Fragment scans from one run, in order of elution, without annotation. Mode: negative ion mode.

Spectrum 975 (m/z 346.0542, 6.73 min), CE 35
78.9575 = 1.000
96.9681 = 0.321
134.0456 = 0.162
138.9786 = 0.025
150.9783 = 0.053
192.9891 = 0.019
211.0000 = 0.024
346.0552 = 0.042

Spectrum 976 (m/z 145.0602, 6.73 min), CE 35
58.0283 = 0.018
67.0286 = 0.013
70.0283 = 0.018
71.0123 = 0.021
72.0075 = 0.056
72.0440 = 0.010
72.9917 = 0.015
74.0233 = 0.093
82.0284 = 0.035
84.0439 = 0.197
86.0230 = 0.032
96.9389 = 0.009
97.0392 = 0.033
98.0233 = 0.056
99.0549 = 0.028
101.0705 = 0.167
107.0232 = 0.054
109.0391 = 0.228
125.0341 = 0.158
127.0497 = 0.836
128.0337 = 0.410
145.0602 = 1.000

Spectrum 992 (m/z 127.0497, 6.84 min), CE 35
57.0331 = 0.159
58.9924 = 1.000
67.0174 = 0.468
68.9942 = 0.792
71.0123 = 0.107
72.9915 = 0.122
73.0281 = 0.052
83.0121 = 0.103
85.0279 = 0.169
87.8904 = 0.045
105.1426 = 0.050
119.9544 = 0.056

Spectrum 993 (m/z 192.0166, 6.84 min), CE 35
71.0121 = 0.092
72.9914 = 0.072
78.9576 = 1.000
85.0281 = 0.086
101.0227 = 0.190
113.0225 = 0.105

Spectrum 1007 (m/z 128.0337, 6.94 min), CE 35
82.0283 = 0.022
84.0439 = 0.006
89.9424 = 0.006
112.0386 = 0.005
128.0337 = 1.000

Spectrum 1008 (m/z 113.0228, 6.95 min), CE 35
59.0123 = 0.173
71.0123 = 0.753
71.0487 = 0.415
87.0071 = 1.000

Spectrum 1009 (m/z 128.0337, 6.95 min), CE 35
65.0128 = 0.019
66.0333 = 0.034
68.0490 = 0.069
71.0123 = 0.097
73.0279 = 0.052
74.0229 = 0.041
82.0282 = 0.023
84.0438 = 0.103
86.0231 = 0.033
88.0388 = 1.000
112.0388 = 0.055
128.0337 = 0.688

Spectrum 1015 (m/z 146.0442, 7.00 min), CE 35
102.0545 = 1.000
128.0337 = 0.512
146.0442 = 0.407

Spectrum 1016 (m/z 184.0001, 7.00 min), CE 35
72.0076 = 0.006
98.0233 = 0.009
100.0388 = 0.044
102.9423 = 0.005
128.0335 = 0.009
163.8822 = 0.005
165.9893 = 0.025
184.0002 = 1.000

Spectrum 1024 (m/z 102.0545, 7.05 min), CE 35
59.0422 = 0.010
61.5975 = 0.011
66.7680 = 0.010
91.1864 = 0.015
102.0545 = 1.000

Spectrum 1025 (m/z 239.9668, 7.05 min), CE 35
88.0389 = 0.023
184.0002 = 1.000

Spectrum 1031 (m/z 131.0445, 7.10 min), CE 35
65.0127 = 0.212
68.9416 = 0.195
72.0158 = 0.266
78.9575 = 0.992
89.0422 = 1.000
91.0287 = 0.646
106.0392 = 0.274
115.9190 = 0.689
116.0050 = 0.367

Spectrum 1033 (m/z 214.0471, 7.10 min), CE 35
78.9575 = 0.699
88.0388 = 0.016
140.0101 = 1.000
152.9942 = 0.218
171.0050 = 0.023
214.0471 = 0.347

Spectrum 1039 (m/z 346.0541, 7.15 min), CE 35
78.9575 = 1.000
88.0387 = 0.013
96.9681 = 0.321
116.0337 = 0.026
134.0455 = 0.151
138.9785 = 0.027
150.9785 = 0.055
152.0430 = 0.012
192.9884 = 0.027
210.9998 = 0.022
346.0549 = 0.042

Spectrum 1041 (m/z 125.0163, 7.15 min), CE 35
57.9742 = 0.070
64.0177 = 0.011
71.9899 = 0.012
78.9575 = 0.044
93.0444 = 0.013
96.9977 = 0.017
98.0054 = 1.000
125.0163 = 0.350

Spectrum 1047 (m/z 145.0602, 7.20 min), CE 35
56.9943 = 0.030
58.0282 = 0.024
71.0124 = 0.057
72.0076 = 0.045
74.0232 = 0.078
82.0284 = 0.065
84.0438 = 0.169
86.0232 = 0.027
97.0394 = 0.027
98.0233 = 0.037
99.0550 = 0.048
101.0596 = 0.036
101.0704 = 0.149
107.0236 = 0.065
109.0391 = 0.238
115.0025 = 0.031
118.0397 = 0.023
125.0343 = 0.166
127.0497 = 0.803
128.0338 = 0.351
129.8653 = 0.023
145.0603 = 1.000

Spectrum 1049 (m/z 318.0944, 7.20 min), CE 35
58.0831 = 0.012
60.9917 = 0.291
78.9575 = 0.576
88.0389 = 0.154
96.9680 = 0.110
122.9838 = 0.049
124.9994 = 0.416
130.0604 = 0.025
150.9792 = 0.017
152.9943 = 0.272
167.0100 = 0.045
171.0049 = 1.000
181.0252 = 0.062
182.0575 = 0.143
197.0208 = 0.269
226.0468 = 0.101
242.0793 = 0.018
256.0945 = 0.034

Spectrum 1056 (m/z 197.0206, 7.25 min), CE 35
78.9575 = 0.524
96.9682 = 0.112
122.9838 = 0.343
134.9239 = 0.039
150.9780 = 0.014
152.9343 = 0.048
152.9943 = 1.000
197.0206 = 0.129

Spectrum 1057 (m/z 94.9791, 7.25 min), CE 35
76.9685 = 1.000
94.9791 = 0.644

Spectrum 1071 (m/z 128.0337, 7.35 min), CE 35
82.0281 = 0.029
128.0337 = 1.000

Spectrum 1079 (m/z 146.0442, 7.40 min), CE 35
102.0545 = 1.000
128.0337 = 0.513
146.0441 = 0.394

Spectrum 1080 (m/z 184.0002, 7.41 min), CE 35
78.9576 = 0.005
80.9615 = 0.007
98.0233 = 0.007
100.0388 = 0.049
108.0682 = 0.005
165.9896 = 0.029
184.0002 = 1.000

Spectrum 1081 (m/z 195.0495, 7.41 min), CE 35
56.9943 = 0.040
59.0123 = 0.046
71.0122 = 0.079
72.9915 = 0.059
75.0072 = 1.000
78.9575 = 0.343
85.0278 = 0.073
87.0071 = 0.069
89.0227 = 0.090
94.9794 = 0.043
96.0654 = 0.026
99.0072 = 0.111
129.0177 = 0.293
141.1169 = 0.026
156.9502 = 0.027
159.0283 = 0.094
159.9337 = 0.025
177.0386 = 0.115
195.0494 = 0.645

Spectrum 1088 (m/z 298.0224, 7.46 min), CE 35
78.9575 = 1.000
96.9680 = 0.108
126.0014 = 0.020

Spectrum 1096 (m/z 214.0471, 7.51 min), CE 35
78.9575 = 0.694
96.9680 = 0.010
140.0102 = 1.000
152.9942 = 0.220
171.0048 = 0.025
214.0472 = 0.364

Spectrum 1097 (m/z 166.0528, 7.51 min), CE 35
78.9574 = 0.008
79.9558 = 0.393
80.9635 = 0.028
166.0528 = 1.000

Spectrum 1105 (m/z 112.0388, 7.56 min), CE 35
68.0490 = 1.000
78.9576 = 0.253
84.0439 = 0.292
86.0701 = 0.036
112.0388 = 0.236

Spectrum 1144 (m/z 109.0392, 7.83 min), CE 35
67.0174 = 0.103
73.8968 = 0.080
78.9575 = 1.000
83.0124 = 0.659
83.0488 = 0.092

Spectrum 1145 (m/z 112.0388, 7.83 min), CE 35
56.9576 = 0.084
57.0330 = 0.096
68.9941 = 0.879
69.0523 = 0.142
85.0279 = 1.000
92.0749 = 0.098
94.9791 = 0.097

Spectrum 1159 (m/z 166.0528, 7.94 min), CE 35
79.9557 = 0.389
80.9635 = 0.030
124.0058 = 0.166
149.0012 = 0.013
166.0527 = 1.000

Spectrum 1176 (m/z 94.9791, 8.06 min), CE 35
76.9685 = 1.000
94.9790 = 0.573

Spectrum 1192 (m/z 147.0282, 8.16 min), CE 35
67.3558 = 0.319
67.6769 = 0.292
79.9557 = 0.511
91.1841 = 0.725
105.0433 = 0.312
131.0232 = 1.000

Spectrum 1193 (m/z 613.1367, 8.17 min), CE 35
78.9575 = 1.000
96.9680 = 0.544
110.0342 = 0.017
138.9785 = 0.071
150.9783 = 0.036
163.0499 = 0.015
181.0599 = 0.029
192.9890 = 0.027
210.9997 = 0.072
279.0374 = 0.048
322.0431 = 0.580

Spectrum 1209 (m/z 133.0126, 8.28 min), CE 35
71.0123 = 0.403
72.9916 = 0.096
87.0072 = 0.012
89.0228 = 0.076
115.0020 = 1.000
133.0126 = 0.381

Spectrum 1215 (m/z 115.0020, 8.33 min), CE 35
71.0123 = 1.000
71.0486 = 0.016
113.1001 = 0.011
115.0019 = 0.117

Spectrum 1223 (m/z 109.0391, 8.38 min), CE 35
78.9574 = 1.000
83.0122 = 0.256
86.0184 = 0.232
98.9956 = 0.240

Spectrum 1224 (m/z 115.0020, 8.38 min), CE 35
60.9917 = 0.988
71.0123 = 0.241
72.0156 = 0.580
72.9681 = 0.219
73.0195 = 0.541
73.0280 = 1.000
95.9839 = 0.096
99.9240 = 0.125

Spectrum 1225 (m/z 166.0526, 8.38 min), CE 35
79.9557 = 0.354
80.9635 = 0.026
166.0527 = 1.000

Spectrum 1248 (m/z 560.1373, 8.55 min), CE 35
80.9635 = 0.047
89.0226 = 0.068
96.0076 = 0.196
96.9586 = 0.125
99.0548 = 0.046
101.0227 = 0.049
113.0341 = 1.000
131.0442 = 0.047
137.0341 = 0.069
153.0657 = 0.071
179.0446 = 0.290
196.0712 = 0.936
197.0554 = 0.126
205.0704 = 0.120
214.0818 = 0.760
225.0063 = 0.555
285.0266 = 0.117
345.0485 = 0.288
348.1284 = 0.132
445.1109 = 0.079
462.1721 = 0.061
480.1786 = 0.053

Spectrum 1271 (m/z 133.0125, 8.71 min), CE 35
71.0123 = 0.440
72.9916 = 0.091
87.0073 = 0.011
89.0228 = 0.083
115.0021 = 1.000
133.0126 = 0.389

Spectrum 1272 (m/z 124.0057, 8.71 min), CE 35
79.9558 = 0.439
124.0058 = 1.000

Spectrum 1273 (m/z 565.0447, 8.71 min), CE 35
50.9241 = 0.026
78.9575 = 1.000
96.9680 = 0.546
111.0185 = 0.082
138.9786 = 0.053
145.1557 = 0.035
150.9780 = 0.076
158.9239 = 0.194
210.9996 = 0.144
241.0106 = 0.228
272.9560 = 0.154
280.0213 = 0.077
305.0169 = 0.041
320.9762 = 0.080
323.0268 = 0.500
384.9808 = 0.088

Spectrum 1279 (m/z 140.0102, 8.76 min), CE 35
78.9575 = 1.000
140.0101 = 0.073

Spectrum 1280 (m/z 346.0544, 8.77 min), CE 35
78.9575 = 1.000
96.9680 = 0.347
128.0329 = 0.048
134.0453 = 0.177
150.9779 = 0.077
171.8179 = 0.060
197.9354 = 0.045

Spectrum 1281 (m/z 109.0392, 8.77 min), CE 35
67.0175 = 0.230
77.8799 = 0.201
78.9575 = 1.000
83.0124 = 0.825
96.9777 = 0.215

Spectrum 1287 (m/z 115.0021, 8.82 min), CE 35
58.9721 = 0.021
59.0123 = 0.030
71.0123 = 1.000
71.0487 = 0.063
115.0020 = 0.116

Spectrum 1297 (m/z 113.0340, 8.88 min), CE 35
68.9942 = 1.000
85.0279 = 0.366
92.9097 = 0.115
94.9790 = 0.150
113.0340 = 0.300

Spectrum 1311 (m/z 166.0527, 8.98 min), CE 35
79.9557 = 0.372
80.9636 = 0.029
166.0527 = 1.000

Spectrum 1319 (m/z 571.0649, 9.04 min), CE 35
78.9575 = 1.000
96.9681 = 0.584
111.0183 = 0.108
138.9787 = 0.066
150.9791 = 0.051
158.9239 = 0.186
164.0347 = 0.015
174.9782 = 0.024
176.9346 = 0.030
192.9892 = 0.038
210.9997 = 0.161
233.9139 = 0.012
247.0312 = 0.215
272.9564 = 0.166
280.0215 = 0.090
305.0177 = 0.038
322.9881 = 0.013
323.0273 = 0.562
326.9964 = 0.072
384.9828 = 0.098
402.9959 = 0.023
539.1920 = 0.012

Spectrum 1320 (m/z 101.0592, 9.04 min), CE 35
56.9943 = 0.115
60.9917 = 0.063
78.0471 = 0.011
101.0592 = 1.000

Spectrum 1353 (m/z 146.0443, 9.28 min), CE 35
74.0228 = 0.013
81.0441 = 0.017
102.0545 = 1.000
128.0337 = 0.488
146.0442 = 0.408

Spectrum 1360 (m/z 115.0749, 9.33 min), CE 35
55.9202 = 0.056
56.0468 = 0.063
67.0540 = 0.060
71.0122 = 0.641
71.0488 = 0.205
115.0748 = 1.000

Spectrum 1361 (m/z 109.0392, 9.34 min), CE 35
67.0175 = 0.559
67.0521 = 0.630
78.9576 = 1.000
83.0125 = 0.685
83.9316 = 0.602

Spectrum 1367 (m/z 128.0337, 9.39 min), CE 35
55.0540 = 0.014
58.0281 = 0.013
79.9557 = 0.016
82.0284 = 0.031
89.9273 = 0.017
91.8658 = 0.015
97.0060 = 0.017
128.0337 = 1.000

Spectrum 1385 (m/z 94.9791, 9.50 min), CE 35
76.9685 = 1.000
94.9790 = 0.542

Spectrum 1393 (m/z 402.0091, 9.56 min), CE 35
78.9575 = 1.000
96.9681 = 0.042
110.0343 = 0.142
158.9238 = 0.490
174.9788 = 0.019
176.9341 = 0.013
272.9560 = 0.065
304.0326 = 0.016
322.0435 = 0.014
383.9987 = 0.055
402.0092 = 0.021

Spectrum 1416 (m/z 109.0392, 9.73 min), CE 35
52.2287 = 0.841
59.5777 = 0.849
60.4734 = 0.839
88.8775 = 1.000

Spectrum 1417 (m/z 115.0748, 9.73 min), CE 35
71.0123 = 0.509
71.0486 = 0.167
115.0748 = 1.000

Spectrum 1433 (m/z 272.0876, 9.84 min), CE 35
58.0284 = 0.060
71.0124 = 0.029
74.0233 = 0.137
86.0231 = 0.080
87.0549 = 0.040
96.0076 = 0.130
97.0110 = 0.087
99.0550 = 0.223
101.0700 = 0.029
115.0021 = 0.047
116.0050 = 0.030
127.0496 = 0.033
128.0338 = 0.426
143.0446 = 1.000
146.0446 = 0.041
155.0448 = 0.073
156.0482 = 0.075
166.0966 = 0.035
169.0323 = 0.029
179.0445 = 0.035
210.0869 = 0.054
213.1197 = 0.029

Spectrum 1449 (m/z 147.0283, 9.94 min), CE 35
59.0123 = 0.288
85.0278 = 0.492
87.0072 = 0.710
129.0174 = 0.666
141.1788 = 0.324
141.9289 = 0.382
147.0278 = 1.000

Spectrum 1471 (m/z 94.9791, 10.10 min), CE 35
76.9685 = 1.000
94.9791 = 0.568

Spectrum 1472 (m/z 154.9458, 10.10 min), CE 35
76.9684 = 0.009
96.9679 = 0.009
136.9346 = 0.006
154.9459 = 1.000

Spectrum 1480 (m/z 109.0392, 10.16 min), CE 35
67.9860 = 0.509
70.9555 = 0.466
78.9574 = 0.757
81.0331 = 0.525
83.0121 = 1.000
83.0487 = 0.723

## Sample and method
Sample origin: Mus musculus
Instrument: Thermo Q Exactive Orbitrap
Study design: Atlas of fetal mouse metabolism during mid-to-late gestation in normal and diabetic (Akita) pregnancy using 13C-glucose infusion. Fetal tissues were harvested at several embryonic days and infusion time points. This dataset covers placenta samples from wild type and Akita dams.
This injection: genotype: wild type; material: placenta; method: HILIC, polarity switching, 13C-glucose tracing; chromatography: HILIC; SeQuant ZIC-HILIC (150 x 2.1mm,5um)
Title: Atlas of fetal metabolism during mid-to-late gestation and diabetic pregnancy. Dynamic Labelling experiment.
